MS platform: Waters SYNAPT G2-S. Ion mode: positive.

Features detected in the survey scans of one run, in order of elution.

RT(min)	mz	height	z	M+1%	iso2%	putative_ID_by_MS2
13.13	757.525	5.5e2	-	-	-
13.19	770.605	8.3e2	-	-	-
13.19	125.083	7.1e2	-	-	-
13.19	691.501	5.8e2	-	-	-
13.22	269.101	3.7e4	1	15	5	2,4-Diethyl-thioxanthen-9-one, C17H16OS [M+H]+
13.22	668.621	2.2e3	1	56	-
13.22	702.550	1.6e3	-	-	-
13.22	789.560	1.4e3	1	68	-
13.22	241.069	1.2e3	-	-	-
13.22	493.390	9.8e2	-	-	-
13.22	169.146	8.0e2	-	-	-
13.22	536.166	6.3e2	-	-	-
13.22	925.693	6.1e2	-	-	-
13.22	721.553	6.1e2	-	-	-
13.22	913.641	6.0e2	-	-	-
13.22	953.739	5.7e2	-	-	-
13.26	638.610	3.2e3	1	42	-
13.26	720.579	1.2e3	-	-	-
13.26	941.710	1.0e3	-	-	-
13.26	924.702	8.2e2	-	-	-
13.26	859.614	7.8e2	-	-	-
13.26	792.547	7.4e2	-	-	-
13.26	233.152	6.5e2	-	-	-
13.26	723.593	5.6e2	-	-	-
13.26	167.094	5.5e2	-	-	-
13.29	413.268	1.3e3	-	-	-
13.29	441.299	1.0e3	-	-	-
13.29	921.683	7.8e2	-	-	-
13.29	140.083	6.0e2	-	-	-
13.29	931.656	5.6e2	-	-	-
13.29	881.691	5.6e2	-	-	-
13.29	930.651	5.6e2	-	-	-
13.33	642.519	2.7e3	1	45	-
13.33	619.532	2.2e3	-	-	-
13.33	943.707	1.8e3	-	-	-
13.33	311.258	1.8e3	-	-	-
13.33	721.571	1.4e3	-	-	-
13.33	927.724	1.4e3	-	-	-
13.33	896.468	1.1e3	1	38	-
13.33	367.338	1.1e3	-	-	-
